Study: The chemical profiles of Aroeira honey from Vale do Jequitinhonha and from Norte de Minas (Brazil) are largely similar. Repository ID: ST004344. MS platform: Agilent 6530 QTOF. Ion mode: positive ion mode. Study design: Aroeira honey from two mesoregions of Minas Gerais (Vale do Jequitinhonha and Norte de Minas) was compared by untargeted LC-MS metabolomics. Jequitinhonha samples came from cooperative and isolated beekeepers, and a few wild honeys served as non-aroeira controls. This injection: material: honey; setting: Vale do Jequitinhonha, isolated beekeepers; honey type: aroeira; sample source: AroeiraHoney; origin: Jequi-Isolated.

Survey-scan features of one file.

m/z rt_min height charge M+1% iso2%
150.114 8.27 1.2e3 - - -
141.000 8.27 9.8e2 - - -
146.059 8.28 3.0e3 - - -
188.071 8.28 2.9e3 - - -
321.146 8.28 1.7e3 - - -
276.123 8.28 1.2e3 - - -
332.116 8.28 1.2e3 - - -
273.185 8.28 1.1e3 - - -
231.119 8.28 9.3e2 - - -
297.240 8.29 2.4e3 - - -
331.130 8.29 2.0e3 - - -
100.933 8.29 1.8e3 - - -
315.159 8.29 1.5e3 - - -
218.067 8.29 1.2e3 - - -
140.958 8.29 1.1e3 - - -
306.156 8.29 9.7e2 - - -
162.058 8.29 9.7e2 - - -
146.062 8.30 2.4e3 - - -
135.044 8.30 1.7e3 - - -
290.115 8.30 1.6e3 - - -
265.022 8.30 1.2e3 - - -
109.066 8.30 9.7e2 - - -
329.075 8.30 9.3e2 - - -
359.126 8.30 8.8e2 - - -
351.145 8.31 1.2e3 - - -
363.115 8.31 9.6e2 - - -
138.964 8.31 8.9e2 - - -
207.114 8.32 1.4e3 - - -
311.138 8.32 1.0e3 - - -
217.107 8.33 1.6e3 - - -
414.270 8.33 1.1e3 - - -
179.069 8.33 9.8e2 - - -
234.148 8.34 1.1e3 - - -
111.091 8.34 9.5e2 - - -
193.929 8.34 9.2e2 - - -
410.134 8.34 2.0e3 - - -
208.110 8.34 1.2e3 - - -
146.059 8.35 1.3e3 - - -
185.109 8.35 1.0e3 - - -
267.075 8.36 1.1e3 - - -
217.103 8.36 9.2e2 - - -
463.168 8.37 1.0e3 - - -
275.111 8.37 9.5e2 - - -
923.013 8.38 3.2e3 - - -
149.058 8.38 1.7e3 - - -
201.118 8.38 1.0e3 - - -
345.144 8.39 3.0e3 1 24 -
304.130 8.39 1.9e3 - - -
259.079 8.39 1.2e3 - - -
111.044 8.39 1.1e3 - - -
231.121 8.39 1.0e3 - - -
360.108 8.39 9.0e2 - - -
154.974 8.39 8.9e2 - - -
110.071 8.40 1.7e3 - - -
186.151 8.40 1.1e3 - - -
174.075 8.40 8.9e2 - - -
382.147 8.40 1.4e3 - - -
217.105 8.40 1.4e3 - - -
349.098 8.40 1.0e3 - - -
377.130 8.40 8.7e2 - - -
141.004 8.41 1.2e3 - - -
170.995 8.41 9.4e2 - - -
167.036 8.41 8.7e2 - - -
201.121 8.42 1.0e3 - - -
123.116 8.42 8.7e2 - - -
355.186 8.43 1.3e3 - - -
134.941 8.43 1.2e3 - - -
151.110 8.43 1.1e3 - - -
150.111 8.44 1.2e3 - - -
321.126 8.45 3.0e3 - - -
445.796 8.45 2.1e3 - - -
289.094 8.45 9.8e2 - - -
174.990 8.45 9.8e2 - - -
283.175 8.45 2.2e3 - - -
400.151 8.45 9.3e2 - - -
111.046 8.45 8.7e2 - - -
499.142 8.46 2.6e3 1 39 -
368.150 8.46 1.9e3 - - -
441.802 8.46 1.4e3 1 36 -
186.147 8.46 1.3e3 - - -
234.146 8.46 1.1e3 - - -
245.096 8.47 1.4e3 - - -
122.054 8.47 8.9e2 - - -
309.122 8.48 1.1e3 - - -
507.265 8.48 9.8e2 - - -
307.156 8.48 9.0e2 - - -
317.114 8.49 3.3e3 - - -
391.285 8.49 1.1e3 - - -
217.103 8.50 2.1e3 - - -
244.942 8.50 2.0e3 - - -
313.177 8.50 8.7e2 - - -
127.039 8.50 1.6e3 - - -
137.964 8.50 1.3e3 - - -
311.141 8.50 1.3e3 - - -
137.060 8.50 1.2e3 - - -
414.269 8.50 1.1e3 - - -
234.150 8.50 1.0e3 - - -
116.929 8.51 1.1e3 - - -
201.123 8.51 9.2e2 - - -
294.132 8.51 9.2e2 - - -
240.075 8.51 9.0e2 - - -
443.801 8.51 9.0e2 - - -
333.147 8.51 8.9e2 - - -
267.115 8.51 8.8e2 - - -
287.108 8.52 1.5e3 - - -
390.183 8.52 1.5e3 - - -
318.113 8.52 1.1e3 - - -
116.070 8.52 9.7e2 - - -
123.115 8.52 8.8e2 - - -
279.159 8.53 1.7e3 - - -
325.120 8.54 1.7e3 - - -
324.145 8.54 1.3e3 - - -
154.973 8.54 1.1e3 - - -
259.118 8.54 9.2e2 - - -
241.098 8.54 8.8e2 - - -
167.033 8.55 9.0e2 - - -
124.039 8.55 8.8e2 - - -
171.057 8.56 1.5e3 - - -
245.101 8.56 1.5e3 - - -
169.076 8.56 1.2e3 - - -
216.978 8.56 1.1e3 - - -
345.042 8.56 1.1e3 - - -
303.146 8.56 1.1e3 - - -
140.956 8.56 8.9e2 - - -
193.929 8.56 8.7e2 - - -
149.059 8.56 1.9e3 - - -
345.047 8.56 1.1e3 - - -
153.139 8.57 1.2e3 - - -
141.957 8.57 1.1e3 - - -
279.163 8.57 1.0e3 - - -
446.794 8.57 8.9e2 - - -
479.165 8.58 1.5e3 - - -
334.107 8.59 1.4e3 - - -
297.031 8.59 1.3e3 - - -
249.060 8.60 3.3e3 - - -
118.086 8.60 3.3e3 - - -
161.103 8.60 1.2e3 - - -
136.113 8.60 1.1e3 - - -
162.112 8.60 9.9e2 - - -
227.080 8.61 2.7e3 - - -
265.025 8.61 1.4e3 - - -
116.060 8.61 1.2e3 - - -
131.073 8.61 1.0e3 - - -
121.088 8.61 1.2e3 - - -
289.120 8.62 2.5e3 - - -
373.184 8.62 2.4e3 - - -
365.107 8.62 1.4e3 - - -
349.096 8.62 1.1e3 - - -
335.165 8.62 1.1e3 - - -
275.049 8.63 2.8e3 - - -
100.931 8.63 1.2e3 - - -
375.155 8.63 1.2e3 - - -
353.121 8.65 3.1e3 1 23 -
244.098 8.65 1.5e3 - - -
138.964 8.65 1.1e3 - - -
261.045 8.65 1.1e3 - - -
347.085 8.65 1.1e3 - - -
157.003 8.65 1.0e3 - - -
347.124 8.66 1.8e3 - - -
103.055 8.66 1.4e3 - - -
167.034 8.66 1.1e3 - - -
194.120 8.66 1.1e3 - - -
186.150 8.67 1.3e3 - - -
287.106 8.67 1.2e3 - - -
280.147 8.67 1.2e3 - - -
313.178 8.67 1.1e3 - - -
166.960 8.67 1.1e3 - - -
261.131 8.67 1.8e3 - - -
333.149 8.67 1.3e3 - - -
243.941 8.67 9.6e2 - - -
175.919 8.67 9.1e2 - - -
161.060 8.68 1.8e3 - - -
293.151 8.69 1.2e3 - - -
234.150 8.69 1.1e3 - - -
299.101 8.69 9.1e2 - - -
122.056 8.69 8.8e2 - - -
132.101 8.70 1.1e3 - - -
295.129 8.71 1.2e3 - - -
279.159 8.71 1.2e3 - - -
164.931 8.71 9.2e2 - - -
155.156 8.72 2.2e3 - - -
158.061 8.72 1.8e3 - - -
166.088 8.72 1.3e3 - - -
353.302 8.73 8.7e2 - - -
271.110 8.73 8.6e2 - - -
347.084 8.74 1.5e3 - - -
276.153 8.74 9.3e2 - - -
194.116 8.74 8.8e2 - - -
114.092 8.75 2.4e3 - - -
211.087 8.75 1.8e3 - - -
457.182 8.75 1.1e3 - - -
104.050 8.75 9.1e2 - - -
271.108 8.76 2.0e3 - - -
120.954 8.76 1.6e3 - - -
124.039 8.76 9.0e2 - - -
234.149 8.77 1.2e3 - - -
349.097 8.77 1.2e3 - - -
263.140 8.78 1.8e3 - - -
229.069 8.78 1.3e3 - - -
376.103 8.78 1.0e3 - - -
